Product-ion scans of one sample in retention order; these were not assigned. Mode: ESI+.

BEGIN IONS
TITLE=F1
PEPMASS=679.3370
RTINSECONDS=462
487.2176 100
113.1261 73
653.3700 70
265.1157 60
444.4854 58
100.1142 57
112.1138 53
429.2573 52
528.2421 52
626.2978 52
89.0657 49
373.1204 49
387.2127 49
652.3027 49
603.0906 48
574.8221 47
317.2315 44
356.2394 43
END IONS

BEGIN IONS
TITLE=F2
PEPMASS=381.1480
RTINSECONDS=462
301.2158 100
302.2220 19
205.1265 15
163.0781 14
301.2315 14
213.1324 10
189.1293 8
300.2043 6
307.0989 6
223.1564 6
187.1063 6
265.0616 5
189.0576 5
162.1087 4
293.1042 4
283.2022 4
123.1164 4
145.1037 4
END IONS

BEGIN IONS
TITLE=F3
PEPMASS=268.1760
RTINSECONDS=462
107.0865 100
250.1636 97
149.0257 41
184.1117 33
135.0827 28
220.1239 24
163.0764 23
210.1289 23
209.1209 22
81.0785 20
91.0529 18
171.1106 18
183.1199 18
196.1149 18
83.0903 17
198.1357 17
212.1111 17
239.0856 17
END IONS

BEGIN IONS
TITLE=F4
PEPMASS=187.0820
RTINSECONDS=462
128.0616 100
91.0582 71
91.0508 56
105.0346 54
128.0697 52
172.0914 49
154.0767 43
115.0546 41
117.0743 41
153.0721 39
157.0645 39
129.0764 38
131.0861 36
117.0672 35
141.0704 33
105.0770 31
145.1043 30
129.0684 28
END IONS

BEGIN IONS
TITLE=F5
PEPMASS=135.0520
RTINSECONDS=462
91.0553 100
115.0548 40
105.0751 18
77.0399 16
77.0445 10
92.0572 9
89.0415 7
103.0569 7
117.0738 6
119.0519 5
78.0427 5
65.0406 5
65.0364 4
107.0608 3
91.1004 3
65.0473 2
105.0675 2
102.0460 2
END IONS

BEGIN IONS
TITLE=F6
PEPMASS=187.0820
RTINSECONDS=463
141.0716 100
154.0783 86
115.0567 74
91.0533 71
129.0688 66
172.0884 50
130.0778 41
157.0634 35
173.0965 34
128.0641 31
142.0780 30
127.0527 29
117.0738 27
91.0610 27
155.0838 26
153.0735 25
157.0727 25
172.1006 24
END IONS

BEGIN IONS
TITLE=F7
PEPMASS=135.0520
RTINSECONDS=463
91.0553 100
115.0538 40
77.0380 18
105.0733 14
116.0645 12
115.0596 12
65.0395 8
53.0205 4
79.0594 4
79.0511 3
107.0544 3
92.0593 3
103.0615 2
END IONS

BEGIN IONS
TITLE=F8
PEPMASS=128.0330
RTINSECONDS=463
102.0470 100
78.0481 24
126.0461 8
103.0479 7
76.0298 5
77.0387 5
101.0452 3
76.0350 3
79.0528 3
126.0525 2
END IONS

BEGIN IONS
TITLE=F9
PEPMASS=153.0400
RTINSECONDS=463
151.0560 100
127.0541 74
127.0604 31
128.0661 19
150.0460 18
105.0768 9
79.0574 8
126.0447 5
78.0455 5
149.1620 4
103.0580 4
END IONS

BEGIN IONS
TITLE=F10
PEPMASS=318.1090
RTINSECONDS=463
105.0329 100
269.1058 58
105.0424 46
135.0802 44
297.1018 44
265.0865 29
200.0880 28
300.2144 28
298.1033 27
165.0703 27
154.0669 22
107.0844 21
267.0817 21
243.1035 20
288.1233 20
131.0916 20
155.0509 19
169.1089 18
END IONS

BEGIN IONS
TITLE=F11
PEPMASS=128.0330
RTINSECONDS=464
102.0467 100
126.0479 32
102.0537 23
78.0475 22
103.0505 21
126.0409 10
101.0433 8
77.0424 5
87.0188 5
79.0596 3
102.9588 2
END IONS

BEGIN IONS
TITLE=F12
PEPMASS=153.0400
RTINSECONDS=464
151.0567 100
127.0547 89
91.0571 19
150.0468 14
150.0542 10
128.0624 10
91.0499 10
68.0208 9
128.0703 9
150.1064 8
79.0547 7
115.0522 7
70.9936 5
91.0651 5
117.9631 5
126.9646 5
110.1075 5
150.1325 5
END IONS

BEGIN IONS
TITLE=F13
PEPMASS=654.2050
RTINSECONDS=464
207.0662 100
265.1085 49
149.0255 16
208.0714 8
266.1161 5
413.1205 3
END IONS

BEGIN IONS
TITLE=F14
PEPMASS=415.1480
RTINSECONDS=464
152.1075 100
95.0904 16
223.1784 14
398.3524 12
196.1201 12
117.0738 11
134.1035 10
134.0944 10
333.1973 10
261.1948 10
149.0314 9
169.0154 9
251.1803 8
333.1764 7
398.2330 7
83.0484 7
130.0710 7
131.0883 7
END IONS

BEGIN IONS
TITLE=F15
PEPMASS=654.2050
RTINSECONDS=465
207.0655 100
265.1092 46
149.0251 20
265.1218 9
266.1118 6
208.0709 5
266.1237 2
496.8830 2
414.1241 2
654.2074 2
END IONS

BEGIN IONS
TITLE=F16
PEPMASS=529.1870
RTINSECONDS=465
355.0842 100
189.0550 75
207.0664 70
413.1293 42
247.0976 37
297.0424 29
149.0223 26
265.1080 24
356.0838 18
149.0294 12
215.1322 10
395.1232 10
117.1020 8
414.1267 8
413.1115 8
511.2452 7
381.2677 6
471.1755 6
END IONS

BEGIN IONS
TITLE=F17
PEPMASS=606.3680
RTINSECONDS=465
515.2847 100
103.0420 95
606.3758 90
501.2744 86
219.1223 49
583.3289 49
219.1350 45
133.0877 45
175.0958 43
515.3073 41
235.1285 39
589.3066 29
279.1442 29
175.1078 27
263.1636 26
208.0824 24
131.0717 24
147.0655 23
END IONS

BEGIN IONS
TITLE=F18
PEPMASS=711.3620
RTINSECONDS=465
399.1991 100
335.1619 12
400.2024 11
336.1668 2
END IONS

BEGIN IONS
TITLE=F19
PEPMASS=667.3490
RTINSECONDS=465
667.3569 100
265.1087 12
552.2605 8
453.1253 6
651.3683 6
541.2315 5
335.1758 4
368.2728 4
207.0673 4
305.1006 4
638.3395 4
359.1817 4
211.1512 3
328.3892 3
577.3187 3
211.1097 3
133.0892 3
658.3652 3
END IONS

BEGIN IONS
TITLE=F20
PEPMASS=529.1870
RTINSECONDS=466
355.0813 100
207.0669 88
149.0239 60
189.0537 56
189.0638 28
247.1046 27
297.0519 23
413.1213 22
356.0847 21
297.0412 16
265.1148 15
265.1024 15
248.0969 14
329.1707 13
247.0917 13
511.3301 12
297.0330 10
356.0721 7
END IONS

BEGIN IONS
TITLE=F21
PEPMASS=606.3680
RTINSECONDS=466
103.0401 100
515.2899 84
501.2726 79
219.1421 60
191.0940 44
175.1146 43
219.1265 39
147.0678 36
487.2415 28
492.2743 26
235.1284 26
436.1879 25
89.0557 22
235.1183 21
265.1867 21
201.1255 21
338.2124 20
545.3013 20
END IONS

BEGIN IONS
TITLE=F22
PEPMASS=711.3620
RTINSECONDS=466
399.2001 100
335.1635 13
400.2076 12
265.1102 3
END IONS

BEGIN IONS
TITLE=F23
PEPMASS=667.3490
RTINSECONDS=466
667.3572 100
265.1086 24
453.1154 10
207.0677 7
454.1236 4
356.2053 4
651.3578 3
453.1390 3
469.2369 3
169.1286 3
266.1201 3
327.2247 3
473.1974 2
247.0997 2
639.3615 2
320.1624 2
215.1122 2
611.3102 2
END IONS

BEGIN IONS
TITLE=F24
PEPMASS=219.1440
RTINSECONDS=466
203.1454 100
119.0863 29
121.1034 28
133.1005 17
133.1093 16
161.1382 12
204.1479 10
173.0972 9
159.0820 9
131.0888 9
161.1291 9
91.0555 8
147.1168 7
145.1030 7
161.0952 7
147.0803 6
148.0536 6
161.0704 5
END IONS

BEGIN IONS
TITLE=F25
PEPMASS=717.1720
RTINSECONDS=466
717.1799 100
265.1107 8
453.1181 7
207.0664 5
189.0723 3
149.0227 3
567.8206 3
700.4483 3
226.1197 3
511.1361 3
594.9309 3
247.0528 2
452.2249 2
699.3502 2
372.1632 2
399.1602 2
405.1734 2
413.1166 2
END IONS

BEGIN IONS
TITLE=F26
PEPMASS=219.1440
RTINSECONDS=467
203.1411 100
203.1520 70
133.1008 48
119.0894 34
91.0557 26
161.0986 23
121.1000 22
105.0686 21
204.1528 18
161.1383 17
93.0707 15
120.0907 14
143.0845 14
204.1416 14
119.0839 12
131.0883 12
160.0909 11
123.0889 11
END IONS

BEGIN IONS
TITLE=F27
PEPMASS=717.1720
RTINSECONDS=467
717.1793 100
453.1207 7
265.1071 4
403.0981 3
445.1869 3
265.1205 3
138.0962 3
407.2854 2
311.1393 2
596.2081 2
173.0653 2
680.8620 2
655.3592 2
266.1336 2
313.1722 2
493.1027 2
617.2431 2
662.8567 2
END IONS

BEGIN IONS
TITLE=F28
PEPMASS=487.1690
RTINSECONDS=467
315.1189 100
167.1104 43
315.1317 42
189.0151 33
316.1337 32
487.1652 22
427.1731 19
383.1844 16
413.1680 12
176.1484 10
322.1847 10
321.1838 9
427.1880 9
451.2381 7
356.9753 5
89.0698 5
389.0237 5
383.1673 5
END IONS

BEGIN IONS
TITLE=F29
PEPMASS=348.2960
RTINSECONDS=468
219.1747 100
220.1786 26
203.1502 5
219.1977 4
203.1412 4
130.1605 3
121.0983 3
149.0299 3
204.1440 2
121.0723 2
241.0747 2
142.1428 2
END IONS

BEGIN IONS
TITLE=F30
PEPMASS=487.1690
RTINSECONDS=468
315.1235 100
427.1721 25
321.1925 22
316.1208 18
167.1028 16
316.1353 15
189.0175 15
383.1758 11
211.1217 10
193.0898 9
383.1938 8
469.2103 8
156.0800 7
323.2470 7
281.1197 7
287.0529 7
219.1033 6
130.0527 6
END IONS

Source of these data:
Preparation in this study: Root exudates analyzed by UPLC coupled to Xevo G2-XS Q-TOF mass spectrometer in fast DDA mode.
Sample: run type: pooled QC
Study: CoverCrop RootExudates LCMS/MS DDA
Keywords: cover crops
